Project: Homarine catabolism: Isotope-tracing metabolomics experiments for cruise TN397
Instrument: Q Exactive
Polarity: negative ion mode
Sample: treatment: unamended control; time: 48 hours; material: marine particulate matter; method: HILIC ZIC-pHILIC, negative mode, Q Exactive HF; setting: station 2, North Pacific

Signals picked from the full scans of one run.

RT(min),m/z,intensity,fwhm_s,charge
4.34,82.9599,6.8e4,15,-
4.34,228.0889,6.1e4,18,-
4.35,80.9157,5.3e4,5,-
4.37,61.0272,9.9e4,14,-
4.37,191.0570,6.8e4,17,-
4.37,203.0934,6.8e4,10,-
4.37,119.0479,5.3e4,8,-
4.37,108.0445,4.9e4,9,-
4.37,170.0465,4.7e4,10,-
4.38,249.9704,2.2e5,212,-
4.38,214.0811,1.1e5,13,-
4.40,93.0192,4.7e4,8,-
4.41,248.7666,6.1e4,9,-
4.41,227.2019,4.4e4,6,-
4.43,79.0290,1.0e5,16,-
4.43,150.0301,7.3e4,14,-
4.43,199.1701,5.7e4,14,-
4.43,249.0980,5.3e4,6,-
4.43,139.9373,4.5e4,15,-
4.44,61.0175,4.5e5,9,-
4.44,61.0359,1.2e5,30,-
4.44,74.9927,8.9e4,11,-
4.44,93.0003,4.7e4,11,-
4.46,138.0665,3.7e5,21,-
4.46,172.0623,2.0e5,27,-
4.46,107.0370,1.5e5,32,-
4.46,174.0780,1.4e5,12,-
4.46,188.0574,9.3e4,18,-
4.46,117.0449,9.2e4,10,-
4.46,149.0825,6.3e4,26,-
4.46,125.0711,5.4e4,17,-
4.49,203.0934,6.6e4,5,-
4.49,188.9050,6.2e4,6,-
4.49,164.0652,5.4e4,9,-
4.50,61.1154,2.8e5,45,-
4.50,226.9283,5.0e4,9,-
4.52,146.0545,7.1e4,24,-
4.53,316.7395,6.0e4,9,-
4.53,110.0713,5.1e4,17,-
4.55,122.0349,4.4e5,5,-
4.55,152.0458,1.2e5,16,-
4.55,213.0891,1.1e5,33,-
4.55,61.9779,1.0e5,17,-
4.55,61.0042,8.8e4,41,-
4.55,80.0243,6.4e4,10,-
4.56,76.9869,3.9e5,5,-
4.56,107.0241,3.5e5,9,-
4.56,65.9974,3.3e5,7,-
4.56,186.0781,3.1e5,49,-
4.56,69.0083,3.1e5,6,-
4.56,108.0193,2.7e5,28,-
4.56,67.0290,2.5e5,38,-
4.56,98.0349,1.4e5,9,-
4.56,94.0036,1.4e5,5,-
4.56,160.0622,1.3e5,28,-
4.56,123.0190,9.3e4,19,-
4.56,62.9913,8.6e4,15,-
4.56,244.1307,7.6e4,53,-
4.58,61.9982,1.4e5,94,-
4.58,198.0783,1.4e5,15,-
4.58,117.0196,1.0e5,21,-
4.58,176.0824,8.1e4,20,-
4.58,96.0444,5.3e4,6,-
4.59,62.9842,2.8e5,14,-
4.59,209.9489,8.6e4,12,-
4.59,181.9373,8.3e4,17,-
4.59,169.0514,5.8e4,27,-
4.61,284.2681,1.3e5,256,-
4.61,147.0305,5.6e4,7,-
4.61,123.9552,4.7e4,15,-
4.63,63.9914,4.4e5,15,-
4.63,114.9352,8.9e4,39,-
4.64,199.1701,6.8e4,28,-
4.64,205.0722,4.9e4,20,-
4.64,161.9130,4.5e4,5,-
4.66,146.9652,1.7e5,16,-
4.66,256.2366,1.6e5,181,-
4.66,121.0591,7.8e4,18,-
4.67,213.0738,9.4e4,7,-
4.67,61.0368,8.1e4,7,-
4.67,139.9373,5.5e4,41,-
4.67,157.0117,5.1e4,14,-
4.69,146.0464,7.1e4,25,-
4.70,119.0436,5.4e4,5,-
4.70,119.0354,5.3e4,18,-
4.72,90.9703,5.5e4,12,-
4.75,104.0244,1.5e5,17,-
4.75,187.0733,6.5e4,29,-
4.75,150.0300,6.4e4,8,-
4.76,161.0462,1.5e5,10,-
4.76,117.0911,5.9e4,23,-
4.76,96.0445,5.8e4,32,-
4.76,125.0711,5.7e4,16,-
4.78,171.0671,3.6e5,15,-
4.78,119.0605,1.4e5,15,-
4.78,61.0271,1.3e5,74,-
4.78,183.0672,1.0e5,15,-
4.78,228.0888,5.3e4,12,-
4.79,158.0716,8.6e4,45,-
4.79,112.0394,6.2e4,49,-
4.79,193.0729,5.8e4,13,-
4.79,78.9177,4.8e4,5,-
4.79,178.0617,4.4e4,12,-
4.79,223.0740,4.4e4,8,-
4.81,196.0626,7.8e4,11,-
4.81,179.0570,6.0e4,23,-
4.81,100.0030,5.5e4,17,-
4.86,94.0400,1.4e5,6,-
4.86,191.0934,8.6e4,32,-
4.86,80.0243,6.3e4,9,-
4.86,85.0032,5.4e4,15,-
4.86,137.0540,4.8e4,12,-
4.87,61.0012,3.7e5,7,-
4.87,79.0290,9.4e4,17,-
4.87,143.0355,8.3e4,31,-
4.87,128.0344,6.0e4,65,-
4.87,154.0616,5.7e4,9,-
4.89,203.0936,7.0e4,15,-
4.89,205.0722,6.8e4,18,-
4.89,151.0393,5.5e4,15,-
4.89,164.0572,4.8e4,8,-
4.90,336.3279,7.4e4,39,-
4.90,77.9685,6.9e4,17,-
4.90,147.0305,6.7e4,12,-
4.90,68.0243,6.7e4,25,-
4.90,93.0276,5.4e4,16,-
4.90,108.0445,4.8e4,7,-
4.93,76.9869,5.5e5,5,-
4.93,149.0825,7.4e4,43,-
4.93,107.0492,5.9e4,19,-
4.93,90.9702,5.5e4,16,-
4.93,126.0300,4.7e4,16,-
4.95,120.0193,9.0e4,8,-
4.95,115.0292,8.1e4,18,-
4.95,188.0574,7.8e4,52,-
4.95,211.0736,5.1e4,17,-
4.95,237.0893,4.7e4,10,-
4.98,249.0984,5.4e4,13,-
4.99,61.0041,1.1e5,15,-
4.99,228.0697,4.7e4,9,-
4.99,135.0437,4.6e4,13,-
5.02,151.0506,6.9e4,22,-
5.02,169.0515,5.0e4,7,-
5.04,129.0299,4.7e4,12,-
5.05,61.0362,1.1e5,17,-
5.05,109.9410,5.1e4,16,-
5.07,213.0738,8.9e4,9,-
5.07,95.9750,6.4e4,27,-
5.07,154.9466,4.7e4,5,-
5.12,96.9764,3.2e5,144,-
5.12,266.0898,1.3e5,14,-
5.12,61.0046,9.1e4,7,-
5.12,329.0860,6.1e4,8,-
5.12,82.9599,5.0e4,21,-
5.13,117.0197,5.6e4,5,-
5.15,122.0714,1.3e5,12,-
5.15,112.0506,1.3e5,16,-
5.15,201.0779,1.1e5,7,-
5.15,146.0464,1.1e5,7,-
5.15,183.0672,9.2e4,34,-
5.15,204.0887,8.7e4,27,-
5.15,139.0505,8.3e4,16,-
5.15,110.0237,8.1e4,16,-
5.15,150.0301,7.8e4,13,-
5.15,115.0292,7.1e4,15,-
5.15,222.9699,4.5e4,20,-
5.18,61.0012,4.7e5,15,-
5.18,134.8938,5.5e4,7,-
5.19,66.0086,5.2e5,11,-
5.19,171.0670,4.3e5,20,-
5.19,162.0666,3.9e5,11,-
5.19,149.0461,3.4e5,6,-
5.19,175.0620,3.2e5,12,-
5.19,135.0668,3.1e5,12,-
5.19,108.0193,3.0e5,14,-
5.19,116.0244,2.8e5,15,-
5.19,134.0715,2.8e5,12,-
5.19,144.0559,2.5e5,18,-
5.19,173.0827,2.5e5,17,-
5.19,133.0398,2.0e5,7,-
5.19,174.0780,1.7e5,18,-
5.19,117.0199,1.6e5,7,-
5.19,185.0828,1.5e5,6,-
5.19,166.0617,1.2e5,16,-
5.19,213.0892,1.1e5,14,-
5.19,216.0891,1.1e5,35,-
5.19,178.0617,9.9e4,8,-
5.19,147.0305,9.3e4,12,-
5.19,158.0717,9.0e4,16,-
5.19,164.0459,8.8e4,50,-
5.19,228.0888,8.6e4,12,-
5.19,93.0448,7.8e4,36,-
5.19,211.0737,7.3e4,5,-
5.19,189.0891,7.3e4,8,-
5.19,149.0543,7.1e4,6,-
5.19,227.1051,6.5e4,9,-
5.19,155.0356,6.5e4,7,-
5.19,80.0243,6.4e4,11,-
5.19,218.1047,5.8e4,15,-
5.19,215.1047,4.8e4,6,-
